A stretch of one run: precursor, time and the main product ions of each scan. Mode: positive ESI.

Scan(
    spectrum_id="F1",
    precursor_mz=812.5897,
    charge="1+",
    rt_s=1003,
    data=[(184.073,100.0),(627.533,34.3),(569.453,13.3),(146.982,11.9),(444.221,10.5),(693.452,9.2),(162.956,9.0),(629.505,8.2),(526.331,6.8),(265.254,6.5)]
)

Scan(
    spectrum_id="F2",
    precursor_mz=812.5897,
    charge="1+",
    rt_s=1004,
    data=[(754.554,100.0),(627.543,30.6),(753.502,22.8),(752.558,9.3),(727.620,4.6)]
)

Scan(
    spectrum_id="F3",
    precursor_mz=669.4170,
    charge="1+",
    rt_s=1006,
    data=[(611.445,100.0),(651.631,62.7),(632.779,27.7),(307.278,22.6),(482.782,19.5),(587.413,18.1),(545.445,17.9),(555.531,16.9),(582.524,16.8),(639.997,16.5)]
)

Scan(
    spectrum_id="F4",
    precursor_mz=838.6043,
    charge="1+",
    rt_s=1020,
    data=[(570.458,100.0),(694.450,68.2),(146.982,57.3),(753.525,47.5),(548.475,30.4),(569.457,13.5),(184.073,10.6),(693.451,8.4),(653.543,7.3),(547.471,5.3)]
)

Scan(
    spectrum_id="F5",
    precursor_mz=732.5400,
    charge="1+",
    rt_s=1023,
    data=[(184.052,100.0),(185.055,30.1),(186.029,10.2)]
)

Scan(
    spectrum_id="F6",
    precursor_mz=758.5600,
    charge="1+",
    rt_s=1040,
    data=[(184.044,100.0),(185.024,29.1),(186.044,11.7)]
)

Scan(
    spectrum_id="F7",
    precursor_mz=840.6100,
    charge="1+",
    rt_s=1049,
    data=[(782.629,100.0),(802.609,30.7),(781.574,21.8),(803.526,9.1),(603.678,8.9),(780.510,8.0)]
)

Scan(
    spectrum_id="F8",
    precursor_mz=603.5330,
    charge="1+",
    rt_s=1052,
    data=[(603.540,100.0),(319.279,47.3),(263.206,38.3),(267.260,16.3),(529.510,11.8),(245.277,9.4),(341.331,8.0),(149.121,6.5),(177.228,5.3),(249.241,5.2)]
)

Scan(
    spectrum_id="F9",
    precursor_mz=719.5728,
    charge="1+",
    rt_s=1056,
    data=[(183.987,100.0),(595.466,18.5),(701.539,14.6)]
)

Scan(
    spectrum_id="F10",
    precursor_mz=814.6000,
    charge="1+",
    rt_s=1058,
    data=[(756.539,100.0),(629.556,85.5),(628.579,16.9),(627.553,9.7),(673.463,4.0)]
)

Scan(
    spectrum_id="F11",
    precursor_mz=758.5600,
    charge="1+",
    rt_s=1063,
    data=[(184.049,100.0),(185.035,29.5),(186.040,10.6)]
)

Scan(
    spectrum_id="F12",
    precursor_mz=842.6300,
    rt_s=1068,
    data=[(784.665,100.0),(804.723,82.4),(805.728,38.7),(783.832,24.7),(771.727,12.0),(464.429,6.3),(813.312,5.3),(600.280,5.2),(518.426,4.4)]
)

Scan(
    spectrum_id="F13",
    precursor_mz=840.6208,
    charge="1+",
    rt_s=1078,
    data=[(782.654,100.0),(655.600,45.6),(560.322,43.2),(556.216,28.9),(654.959,18.8),(808.610,15.0),(781.634,11.0),(780.705,8.2),(653.647,6.6),(739.479,5.6)]
)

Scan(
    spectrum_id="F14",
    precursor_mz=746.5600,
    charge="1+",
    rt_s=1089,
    data=[(184.011,100.0),(184.993,27.4),(622.541,13.6),(186.018,10.6)]
)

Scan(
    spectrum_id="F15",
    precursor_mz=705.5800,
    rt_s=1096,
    data=[(184.073,100.0),(185.077,26.1),(186.078,11.1)]
)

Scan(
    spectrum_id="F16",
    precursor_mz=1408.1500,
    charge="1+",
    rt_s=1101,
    data=[(704.607,100.0),(887.669,86.7),(703.628,86.5),(886.661,57.3),(705.596,20.9),(888.685,19.6)]
)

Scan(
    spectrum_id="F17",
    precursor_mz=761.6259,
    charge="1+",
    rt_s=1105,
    data=[(743.630,100.0),(184.116,75.6),(703.671,71.2),(634.202,58.1),(732.857,36.5),(462.790,26.5),(478.391,20.7),(526.290,20.0),(744.487,17.2),(599.428,14.7)]
)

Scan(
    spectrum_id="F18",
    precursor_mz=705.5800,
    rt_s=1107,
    data=[(184.073,100.0),(185.077,27.1),(186.078,10.8)]
)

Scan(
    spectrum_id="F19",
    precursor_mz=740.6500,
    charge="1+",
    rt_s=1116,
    data=[(184.071,100.0),(185.084,25.7),(722.707,17.5),(186.054,10.5)]
)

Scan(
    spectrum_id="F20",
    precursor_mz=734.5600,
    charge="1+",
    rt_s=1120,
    data=[(184.050,100.0),(185.062,28.0),(186.081,10.9)]
)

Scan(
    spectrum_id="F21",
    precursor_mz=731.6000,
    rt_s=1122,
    data=[(184.117,100.0),(185.140,26.5),(713.661,11.2),(186.105,5.4)]
)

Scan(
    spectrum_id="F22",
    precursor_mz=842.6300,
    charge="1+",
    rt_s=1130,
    data=[(784.687,100.0),(804.671,25.1),(783.747,18.9),(657.548,7.5),(805.622,5.2)]
)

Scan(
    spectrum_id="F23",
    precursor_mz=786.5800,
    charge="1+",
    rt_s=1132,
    data=[(184.073,100.0),(185.077,40.8),(186.078,39.3),(187.081,8.1)]
)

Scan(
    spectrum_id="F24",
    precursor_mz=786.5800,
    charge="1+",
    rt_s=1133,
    data=[(183.992,100.0),(185.012,43.9),(185.991,39.7),(743.530,9.0),(187.070,7.9),(645.417,7.5)]
)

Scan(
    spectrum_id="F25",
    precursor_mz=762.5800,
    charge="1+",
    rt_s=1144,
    data=[(184.073,100.0),(186.078,47.2),(185.077,43.3),(187.081,10.1),(125.000,4.7)]
)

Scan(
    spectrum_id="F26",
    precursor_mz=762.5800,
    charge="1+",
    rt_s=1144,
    data=[(184.058,100.0),(186.109,69.2),(185.106,53.7),(187.037,16.5)]
)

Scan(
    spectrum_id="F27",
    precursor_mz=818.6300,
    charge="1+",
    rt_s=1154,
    data=[(184.028,100.0),(760.602,39.0),(759.511,28.7),(780.641,15.4),(635.491,12.6),(781.569,4.8)]
)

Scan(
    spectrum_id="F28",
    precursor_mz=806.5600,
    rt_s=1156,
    data=[(623.501,100.0),(747.494,58.3),(146.982,50.8),(806.568,33.6),(601.519,27.4),(184.073,11.2)]
)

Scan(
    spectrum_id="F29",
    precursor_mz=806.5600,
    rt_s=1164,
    data=[(623.501,100.0),(146.982,58.6),(747.494,46.6),(601.519,31.9),(806.568,23.9),(184.073,22.5)]
)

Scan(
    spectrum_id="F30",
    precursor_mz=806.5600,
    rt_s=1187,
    data=[(623.501,100.0),(747.494,54.9),(146.982,43.1),(806.568,33.2),(601.519,24.5),(184.073,8.6)]
)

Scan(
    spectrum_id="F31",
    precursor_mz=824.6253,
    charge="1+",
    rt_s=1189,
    data=[(766.672,100.0),(765.564,62.1),(184.015,14.0),(806.604,6.0),(186.176,5.4)]
)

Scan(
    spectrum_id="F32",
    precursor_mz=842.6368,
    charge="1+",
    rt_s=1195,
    data=[(784.596,100.0),(783.614,21.5),(657.615,14.6),(184.088,5.4)]
)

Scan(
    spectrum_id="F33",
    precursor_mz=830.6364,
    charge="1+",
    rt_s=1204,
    data=[(771.524,100.0),(772.572,79.0),(647.467,16.8),(770.762,12.2),(504.217,8.9),(794.573,5.2)]
)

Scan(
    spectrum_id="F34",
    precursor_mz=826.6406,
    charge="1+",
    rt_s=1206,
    data=[(768.527,100.0),(767.516,19.0),(808.578,11.7),(643.533,11.0),(184.102,8.9),(464.442,8.5),(641.615,7.3),(764.607,6.7),(766.630,6.3)]
)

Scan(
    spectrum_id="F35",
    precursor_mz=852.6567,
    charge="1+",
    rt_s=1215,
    data=[(794.690,100.0),(793.807,24.1),(770.600,14.7),(735.659,13.7),(627.637,13.3),(834.612,13.2),(821.690,6.9),(792.546,6.1),(464.343,5.5),(832.761,5.3)]
)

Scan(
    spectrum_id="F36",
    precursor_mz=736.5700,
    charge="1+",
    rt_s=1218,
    data=[(184.073,100.0),(185.077,24.7),(186.078,10.5)]
)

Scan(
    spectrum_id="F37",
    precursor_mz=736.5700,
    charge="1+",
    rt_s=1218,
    data=[(184.036,100.0),(185.051,26.0),(186.044,10.4)]
)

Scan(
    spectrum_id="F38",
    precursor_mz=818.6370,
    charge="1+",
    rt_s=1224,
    data=[(760.668,100.0),(184.083,18.7),(759.660,15.9)]
)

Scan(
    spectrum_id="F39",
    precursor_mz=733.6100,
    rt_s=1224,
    data=[(184.073,100.0),(185.077,24.7),(186.077,10.1)]
)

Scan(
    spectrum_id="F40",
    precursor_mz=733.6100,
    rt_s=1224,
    data=[(184.008,100.0),(185.114,32.6),(715.659,16.1),(186.057,14.6)]
)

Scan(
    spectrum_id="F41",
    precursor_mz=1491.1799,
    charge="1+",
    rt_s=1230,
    data=[(944.613,100.0),(943.594,79.8),(760.553,71.6),(761.560,64.1),(731.572,52.7),(732.589,45.8),(775.552,7.7),(774.571,7.1),(745.564,4.1)]
)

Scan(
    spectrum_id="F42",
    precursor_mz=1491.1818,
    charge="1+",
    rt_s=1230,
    data=[(943.559,100.0),(760.551,75.5),(731.551,56.3),(774.579,8.6)]
)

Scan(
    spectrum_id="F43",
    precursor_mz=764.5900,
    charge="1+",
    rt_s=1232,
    data=[(184.073,100.0),(186.078,48.4),(185.077,43.5),(187.081,10.5),(125.000,4.6)]
)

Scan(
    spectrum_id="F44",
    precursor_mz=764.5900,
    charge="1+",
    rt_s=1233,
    data=[(184.047,100.0),(186.054,50.1),(185.066,49.3),(187.085,13.6)]
)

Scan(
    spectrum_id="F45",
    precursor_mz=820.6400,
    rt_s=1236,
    data=[(184.033,100.0),(761.552,82.9),(762.610,28.3),(782.579,19.1),(637.626,18.5),(783.578,5.5)]
)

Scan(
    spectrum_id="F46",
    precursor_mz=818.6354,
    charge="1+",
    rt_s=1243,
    data=[(760.739,100.0),(184.151,19.0),(759.762,16.4),(677.620,14.8),(676.827,14.3),(675.844,10.1),(505.545,7.7),(504.500,6.3),(506.361,5.2),(527.522,5.2)]
)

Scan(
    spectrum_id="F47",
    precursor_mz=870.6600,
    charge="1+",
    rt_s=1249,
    data=[(812.600,100.0),(811.622,17.3),(832.536,12.5),(833.619,7.4)]
)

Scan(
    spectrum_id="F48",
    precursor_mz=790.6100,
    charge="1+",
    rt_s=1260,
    data=[(184.073,100.0),(186.078,41.5),(185.077,40.4),(187.081,9.6),(125.000,4.1)]
)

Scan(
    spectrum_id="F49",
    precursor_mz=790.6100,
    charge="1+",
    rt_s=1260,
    data=[(184.053,100.0),(185.063,42.7),(186.085,42.3),(187.128,8.3)]
)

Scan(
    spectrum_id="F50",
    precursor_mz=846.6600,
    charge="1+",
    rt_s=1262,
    data=[(788.607,100.0),(184.033,40.2),(808.607,29.4),(787.588,13.2),(809.683,9.9)]
)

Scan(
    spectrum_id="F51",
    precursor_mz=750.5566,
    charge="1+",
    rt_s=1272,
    data=[(551.329,100.0),(607.392,69.6),(495.266,57.0),(184.073,40.1),(663.454,19.6),(146.982,11.1),(185.077,7.6)]
)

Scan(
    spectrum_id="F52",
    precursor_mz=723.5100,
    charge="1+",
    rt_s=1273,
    data=[(664.622,100.0),(663.424,49.6),(599.519,36.2),(608.491,16.1),(183.962,6.9),(665.652,5.0),(607.720,4.7)]
)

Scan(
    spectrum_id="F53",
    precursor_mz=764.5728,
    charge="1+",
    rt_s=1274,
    data=[(102.127,100.0),(387.289,36.8),(184.073,14.4),(378.277,7.5),(280.300,4.6)]
)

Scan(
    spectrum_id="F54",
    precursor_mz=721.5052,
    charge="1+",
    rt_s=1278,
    data=[(184.073,100.0),(185.077,28.9),(186.078,14.1),(495.242,7.9),(551.307,5.2),(314.366,4.5),(381.991,4.5),(547.740,4.4),(397.936,4.1),(684.741,4.1)]
)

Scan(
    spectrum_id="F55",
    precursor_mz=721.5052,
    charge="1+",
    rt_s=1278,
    data=[(184.155,100.0),(185.096,24.3),(186.147,17.5),(597.693,7.8),(479.500,6.2),(536.753,4.5),(703.464,4.4)]
)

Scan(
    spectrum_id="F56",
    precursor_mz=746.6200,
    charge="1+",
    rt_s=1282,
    data=[(605.530,100.0),(184.034,73.2),(604.574,13.8),(185.011,12.3),(603.570,9.6),(728.604,8.2)]
)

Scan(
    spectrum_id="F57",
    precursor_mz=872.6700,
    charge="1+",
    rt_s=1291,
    data=[(814.669,100.0),(834.578,37.2),(813.582,26.9),(812.557,14.3),(835.714,13.8),(184.041,5.7),(872.672,5.4),(492.410,4.6)]
)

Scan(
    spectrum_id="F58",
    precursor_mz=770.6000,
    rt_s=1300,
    data=[(710.549,100.0),(184.047,66.3),(629.558,54.4),(711.538,44.3),(709.685,9.7),(504.378,5.0)]
)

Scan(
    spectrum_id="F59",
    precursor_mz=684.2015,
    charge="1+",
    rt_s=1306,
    data=[(359.028,100.0),(341.018,95.2),(355.070,78.1),(221.084,49.4),(429.089,42.0),(225.043,36.2),(149.045,34.7),(285.009,23.0),(239.095,19.7),(281.051,19.0)]
)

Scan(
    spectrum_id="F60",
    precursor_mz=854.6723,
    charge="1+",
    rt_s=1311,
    data=[(796.631,100.0),(794.562,24.9),(836.591,21.7),(854.660,19.3),(795.573,18.5),(769.686,16.6),(802.491,9.5),(494.294,7.9),(772.601,6.7),(184.098,6.4)]
)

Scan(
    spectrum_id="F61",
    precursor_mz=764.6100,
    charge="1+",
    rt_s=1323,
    data=[(184.017,100.0),(185.019,28.2),(186.036,10.2)]
)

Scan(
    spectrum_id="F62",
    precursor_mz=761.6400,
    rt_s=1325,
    data=[(184.036,100.0),(185.048,33.1),(743.617,22.4),(186.063,13.1)]
)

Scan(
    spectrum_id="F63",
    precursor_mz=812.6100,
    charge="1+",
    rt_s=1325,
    data=[(752.568,100.0),(753.520,34.4),(184.029,17.2),(628.546,15.9),(751.709,11.0),(629.551,5.8)]
)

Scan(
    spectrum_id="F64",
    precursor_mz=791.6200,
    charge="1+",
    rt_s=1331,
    data=[(184.073,100.0),(185.077,31.5),(186.078,19.8)]
)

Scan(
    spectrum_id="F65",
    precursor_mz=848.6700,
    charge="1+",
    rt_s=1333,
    data=[(184.055,100.0),(790.728,57.7),(789.654,30.9),(810.822,10.4),(665.636,5.3),(415.364,4.3)]
)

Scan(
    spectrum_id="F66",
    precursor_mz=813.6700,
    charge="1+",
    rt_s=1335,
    data=[(184.014,100.0),(185.008,26.6),(795.717,17.4),(794.651,10.5),(186.147,6.6),(753.565,6.3)]
)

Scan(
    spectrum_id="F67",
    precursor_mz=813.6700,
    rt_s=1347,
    data=[(184.088,100.0),(185.103,19.4),(795.757,14.3),(186.164,6.6),(755.651,5.8)]
)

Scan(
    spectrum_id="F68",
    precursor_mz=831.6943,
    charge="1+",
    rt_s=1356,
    data=[(184.085,100.0),(813.853,8.9)]
)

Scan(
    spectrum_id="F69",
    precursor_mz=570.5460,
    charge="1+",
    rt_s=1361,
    data=[(272.311,100.0),(225.212,48.2),(299.279,47.2),(254.302,25.4),(328.373,17.8),(135.077,10.9),(496.502,10.8),(149.086,6.9),(123.069,6.1),(207.188,4.9)]
)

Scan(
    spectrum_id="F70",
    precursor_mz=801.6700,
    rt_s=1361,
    data=[(184.073,100.0),(185.069,24.7),(783.746,19.5),(782.785,8.0),(186.083,7.0)]
)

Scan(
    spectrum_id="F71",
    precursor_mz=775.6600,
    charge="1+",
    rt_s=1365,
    data=[(184.075,100.0),(185.111,26.7),(757.695,19.1),(186.073,8.9)]
)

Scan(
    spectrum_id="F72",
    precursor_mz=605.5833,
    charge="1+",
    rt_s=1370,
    data=[(588.519,100.0),(570.534,81.6),(299.200,72.8),(346.305,59.6),(587.511,19.8),(265.249,7.1),(605.582,7.1),(569.511,5.5),(264.289,5.2)]
)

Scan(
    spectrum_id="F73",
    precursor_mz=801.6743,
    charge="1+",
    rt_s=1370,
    data=[(759.562,100.0),(184.028,43.9),(661.586,11.6),(414.240,9.5),(679.581,7.5),(185.005,6.4)]
)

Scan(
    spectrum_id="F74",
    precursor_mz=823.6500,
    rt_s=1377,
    data=[(764.584,100.0),(640.592,94.2),(184.073,33.0),(639.588,29.5),(823.657,26.1),(763.581,17.7),(638.584,9.2),(146.982,9.2),(185.077,4.2)]
)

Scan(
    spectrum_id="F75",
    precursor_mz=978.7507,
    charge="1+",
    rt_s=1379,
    data=[(254.309,100.0),(896.692,84.0),(627.531,33.1),(919.494,25.4),(725.627,16.9),(724.722,16.8),(796.620,16.5),(875.628,12.8),(897.847,11.2),(723.608,10.9)]
)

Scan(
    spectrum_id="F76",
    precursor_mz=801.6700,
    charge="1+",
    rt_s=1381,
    data=[(184.047,100.0),(185.032,20.8),(783.672,19.0),(186.088,6.5),(782.729,5.3)]
)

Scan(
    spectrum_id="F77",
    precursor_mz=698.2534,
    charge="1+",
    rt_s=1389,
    data=[(221.085,100.0),(225.043,75.1),(149.045,55.5),(239.095,41.1),(281.051,37.5),(299.062,35.5),(295.103,27.8),(207.032,14.3),(369.122,10.4),(167.056,10.4)]
)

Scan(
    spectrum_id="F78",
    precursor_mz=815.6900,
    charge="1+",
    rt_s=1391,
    data=[(184.074,100.0),(797.735,27.0),(185.063,26.1),(186.080,9.9)]
)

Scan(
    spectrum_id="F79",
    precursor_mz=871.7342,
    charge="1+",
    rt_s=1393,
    data=[(813.621,100.0),(688.496,24.3),(812.588,23.3),(268.211,15.0),(787.730,9.0),(853.685,7.0),(689.615,6.9),(863.247,5.5),(811.724,5.0),(854.802,4.1)]
)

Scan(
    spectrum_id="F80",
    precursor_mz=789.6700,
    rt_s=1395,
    data=[(184.046,100.0),(185.036,22.1),(771.668,15.6),(186.006,6.5),(770.637,5.7)]
)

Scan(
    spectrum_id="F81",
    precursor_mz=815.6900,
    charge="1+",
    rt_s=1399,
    data=[(184.073,100.0),(185.063,30.2),(797.748,27.3),(186.119,9.1)]
)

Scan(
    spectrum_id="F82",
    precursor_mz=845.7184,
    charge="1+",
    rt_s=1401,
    data=[(827.880,100.0),(815.639,92.4),(787.636,82.8),(184.061,58.9),(786.682,54.9),(837.241,51.8),(660.520,48.2),(836.226,46.9),(630.752,46.3),(521.430,42.8)]
)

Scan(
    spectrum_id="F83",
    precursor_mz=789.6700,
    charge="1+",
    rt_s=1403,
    data=[(184.068,100.0),(185.094,23.6),(771.733,19.6),(186.058,8.0),(770.748,4.1)]
)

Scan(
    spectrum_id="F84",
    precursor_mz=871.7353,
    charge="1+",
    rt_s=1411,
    data=[(813.742,100.0),(812.765,55.6),(795.737,25.9),(688.648,18.0),(853.573,17.0),(811.879,12.6),(842.673,12.1),(787.745,11.1),(854.579,10.5),(800.806,6.8)]
)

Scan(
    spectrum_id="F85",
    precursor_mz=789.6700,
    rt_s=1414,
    data=[(184.070,100.0),(185.061,16.3),(771.737,13.3),(770.714,5.6),(186.060,4.9)]
)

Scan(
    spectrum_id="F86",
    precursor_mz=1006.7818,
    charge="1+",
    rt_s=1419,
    data=[(282.251,100.0),(310.324,21.4),(725.567,17.6),(724.707,15.7),(924.835,15.3),(836.934,11.4),(810.694,10.3),(988.777,9.6),(627.553,9.6),(921.647,7.2)]
)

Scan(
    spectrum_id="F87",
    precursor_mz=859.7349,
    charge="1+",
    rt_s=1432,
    data=[(475.373,100.0),(474.422,83.1),(841.673,80.8),(800.670,60.3),(799.737,36.0),(801.659,31.9),(829.889,25.1),(782.770,23.2),(823.658,19.7),(620.758,17.6)]
)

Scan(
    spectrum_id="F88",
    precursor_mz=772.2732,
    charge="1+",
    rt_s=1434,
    data=[(221.084,100.0),(225.043,68.6),(149.045,50.7),(239.095,39.7),(281.051,35.7),(299.061,33.9),(295.103,20.9),(207.032,13.4),(355.070,11.1),(184.073,10.4)]
)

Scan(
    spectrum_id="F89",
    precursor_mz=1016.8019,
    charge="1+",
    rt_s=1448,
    data=[(308.233,100.0),(707.490,74.5),(706.525,69.4),(735.559,63.3),(876.480,59.2),(310.348,57.8),(709.573,44.0),(430.239,36.6),(998.781,33.7),(934.605,32.1)]
)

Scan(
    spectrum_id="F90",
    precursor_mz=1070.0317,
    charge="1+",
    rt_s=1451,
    data=[(1011.912,100.0),(627.674,73.8),(725.633,38.9),(1010.807,36.7),(1012.909,29.3),(1009.781,28.2),(465.490,20.3),(987.782,19.1),(1051.909,18.5),(905.842,18.0)]
)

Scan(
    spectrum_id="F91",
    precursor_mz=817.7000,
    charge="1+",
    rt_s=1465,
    data=[(184.057,100.0),(185.029,31.2),(799.752,25.0),(186.046,9.6)]
)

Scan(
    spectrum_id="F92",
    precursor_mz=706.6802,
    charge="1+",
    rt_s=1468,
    data=[(580.383,100.0),(648.585,65.2),(630.699,35.5),(579.426,32.5),(337.236,30.1),(688.739,18.7),(581.499,16.7),(454.425,11.8),(338.251,10.3),(689.637,9.9)]
)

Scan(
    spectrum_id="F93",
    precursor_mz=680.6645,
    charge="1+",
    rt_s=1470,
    data=[(622.519,100.0),(662.548,97.6),(604.598,54.4),(644.354,8.2),(623.677,8.0),(603.414,7.0),(561.594,6.8),(663.513,6.0),(593.525,4.4),(453.240,4.3)]
)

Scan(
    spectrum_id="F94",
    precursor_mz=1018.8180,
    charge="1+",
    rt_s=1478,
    data=[(310.243,100.0),(709.516,38.6),(851.793,18.5),(708.730,17.5),(611.631,16.8),(936.658,14.3),(428.346,12.5),(371.062,10.7),(837.721,10.7),(711.586,9.3)]
)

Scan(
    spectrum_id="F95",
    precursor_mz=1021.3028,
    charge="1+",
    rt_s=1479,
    data=[(936.746,100.0),(711.617,67.0),(1002.895,59.8),(1004.008,57.1),(839.839,51.1),(962.383,46.7),(851.941,46.3),(741.763,44.6),(963.621,44.0),(961.395,43.0)]
)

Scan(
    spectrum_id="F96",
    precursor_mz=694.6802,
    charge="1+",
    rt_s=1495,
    data=[(636.709,100.0),(618.623,66.4),(676.657,57.0),(694.675,33.4),(677.672,12.7),(658.999,7.8),(523.366,6.4),(609.095,6.2),(436.359,5.7),(424.215,5.6)]
)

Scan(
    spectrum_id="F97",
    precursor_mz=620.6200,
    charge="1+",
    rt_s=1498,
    data=[(265.272,100.0),(264.268,83.4),(283.282,25.3),(282.279,22.1),(266.276,19.1),(602.622,16.1),(251.256,15.5),(250.253,15.2),(253.272,11.6),(252.270,10.1)]
)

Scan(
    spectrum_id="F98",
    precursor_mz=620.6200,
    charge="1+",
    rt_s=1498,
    data=[(602.588,100.0),(601.654,79.0),(265.205,54.2),(264.201,49.1),(266.205,20.2),(590.578,13.0),(589.599,11.2),(251.182,9.5),(250.189,7.8),(283.203,6.3)]
)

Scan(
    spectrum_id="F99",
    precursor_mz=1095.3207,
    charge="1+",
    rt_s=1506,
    data=[(813.539,100.0),(785.518,96.4),(786.530,44.6),(814.690,38.4),(430.280,36.9),(402.115,22.4),(1035.833,21.5),(787.588,20.1),(757.464,13.2),(1077.200,12.4)]
)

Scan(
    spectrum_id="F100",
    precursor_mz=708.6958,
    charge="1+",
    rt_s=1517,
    data=[(650.644,100.0),(632.676,71.8),(691.490,10.4),(690.705,6.0),(673.644,4.8),(651.654,4.3)]
)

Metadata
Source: Homo sapiens
Mass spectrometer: LTQ Velos ETD
Clinical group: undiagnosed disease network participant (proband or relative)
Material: blood plasma
Method: LC-MS/MS lipidomics, positive mode
Study: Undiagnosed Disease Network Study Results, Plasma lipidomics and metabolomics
